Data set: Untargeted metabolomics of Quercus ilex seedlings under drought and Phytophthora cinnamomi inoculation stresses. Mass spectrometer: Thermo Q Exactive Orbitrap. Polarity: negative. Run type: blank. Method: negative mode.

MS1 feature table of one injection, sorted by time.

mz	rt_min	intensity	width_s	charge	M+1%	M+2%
112.981	11.44	2.4e6	11	-	-	-
112.972	11.46	3.2e5	5	-	-	-
389.197	11.46	1.5e5	3	-	-	-
321.210	11.46	1.5e6	5	1	18	-
112.423	11.46	1.9e5	3	-	-	-
724.871	11.47	8.6e5	131	-	-	-
786.842	11.47	7.6e5	133	-	-	-
112.946	11.47	3.5e5	17	-	-	-
667.849	11.47	1.9e5	29	-	-	-
664.841	11.47	1.6e5	6	-	-	-
702.876	11.48	1.7e5	44	-	-	-
521.913	11.48	4.0e5	117	-	-	-
164.944	11.50	1.5e5	17	-	-	-
112.982	11.50	2.2e6	9	-	-	-
100.930	11.50	1.8e5	31	-	-	-
92.007	11.50	1.5e5	34	-	-	-
113.024	11.51	4.4e5	8	-	-	-
505.332	11.51	5.4e5	2	1	36	-
334.869	11.51	1.6e5	83	-	-	-
459.326	11.52	6.4e5	3	1	37	-
684.860	11.53	1.5e5	3	-	-	-
122.024	11.54	1.7e5	16	-	-	-
515.895	11.55	3.8e5	116	-	-	-
112.417	11.56	1.8e5	5	-	-	-
112.421	11.57	3.6e5	4	-	-	-
78.959	11.57	2.6e6	11	-	-	-
112.420	11.57	5.7e5	3	-	-	-
113.555	11.57	5.7e5	3	-	-	-
922.817	11.58	2.3e5	59	-	-	-
681.823	11.58	1.8e5	13	-	-	-
532.865	11.58	1.5e5	8	-	-	-
640.838	11.59	1.5e5	14	-	-	-
112.981	11.60	2.2e6	6	-	-	-
248.972	11.60	2.0e5	3	-	-	-
693.539	11.60	1.8e5	2	-	-	-
625.551	11.60	1.7e5	2	-	-	-
355.321	11.60	3.0e5	2	-	-	-
174.963	11.60	1.6e5	4	-	-	-
588.897	11.61	2.6e6	140	-	-	-
257.919	11.61	1.9e5	61	-	-	-
